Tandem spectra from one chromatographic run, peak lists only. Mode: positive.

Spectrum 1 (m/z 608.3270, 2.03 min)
LARGE, >10% at m/z 184.0729 526.4336 594.3797 594.4984 608.3240.
SMALL, <10% at m/z 104.1077 327.2032 433.2070 489.2271 492.2733 548.3021 567.2414 567.4619 594.3138.

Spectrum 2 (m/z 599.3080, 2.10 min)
LARGE, >10% at m/z 195.0347 329.0071 371.0539 531.2744 599.3098.
SMALL, <10% at m/z 184.0717 268.9472 310.9949 353.0449 565.0819.

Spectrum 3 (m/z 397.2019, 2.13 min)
LARGE, >10% at m/z 119.0851 195.1215 377.3264 394.3541 397.1986.
SMALL, <10% at m/z 135.0778 151.0962 177.1105 263.1267 296.1960 311.0143 314.2115.

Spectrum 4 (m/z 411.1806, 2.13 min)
LARGE, >10% at m/z 195.1225 217.0174 377.3270 397.2001.
SMALL, <10% at m/z 133.0644 263.1271 314.2078 394.3524 411.1815.

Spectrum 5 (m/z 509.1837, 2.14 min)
LARGE, >10% at m/z 223.0519 239.1481 421.3546 438.3821 443.3347 453.1211 479.4047 509.1850.
SMALL, <10% at m/z 147.1155 279.1165 321.0273 335.1754 397.0643 448.9914.

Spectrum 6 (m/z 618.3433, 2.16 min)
LARGE, >10% at m/z 589.3281 592.3397 618.3434.
SMALL, <10% at m/z 313.2086 531.2737 551.4429 587.4767.

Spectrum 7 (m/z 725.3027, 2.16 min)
LARGE, >10% at m/z 195.0352 589.3277 618.1855 618.3429 725.3047.
SMALL, <10% at m/z 217.0166 531.2756 546.3531 592.3372.

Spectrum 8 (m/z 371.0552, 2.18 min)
LARGE, >10% at m/z 195.0351 245.2247 263.2357 295.1954 313.2056 329.0052 331.2145 337.2747 355.2820 371.0539.
SMALL, <10% at m/z 116.9685 237.0805 268.9492 310.9934.

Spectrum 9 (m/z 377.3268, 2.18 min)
LARGE, >10% at m/z 195.0351 295.1941 313.2053 331.2148 336.2209 355.2831 371.0540.
SMALL, <10% at m/z 195.1217 245.2240 263.2377 310.9941 329.0095 337.2756 371.2601.

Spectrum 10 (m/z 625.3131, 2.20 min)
LARGE, >10% at m/z 536.3713 574.4005 625.3145.
SMALL, <10% at m/z 184.0727 240.0985 341.3010 477.2235 491.2650 506.3616 518.3745 556.3748 574.3097 574.3317 592.4324.

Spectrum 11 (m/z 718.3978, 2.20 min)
LARGE, >10% at m/z 184.0725 524.3711 625.3129 718.4034.
SMALL, <10% at m/z 506.3632 536.3705 574.3884 574.4213.

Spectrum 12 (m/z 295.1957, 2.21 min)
LARGE, >10% at m/z 195.0361 237.0833 295.1960.
SMALL, <10% at m/z 56.9669 71.9539 101.1075 116.9669 134.9773 196.0407 197.0897 211.0983 215.0955 225.1169 243.1261.

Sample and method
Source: Mus musculus
Run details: material: plasma; method: QTOF positive mode; treatment: Mediterranean diet (maternal); time: 10.1 months of age
Study: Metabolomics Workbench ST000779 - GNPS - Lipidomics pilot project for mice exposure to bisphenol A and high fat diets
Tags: Metabolomics Workbench, ST000779, MS analysis
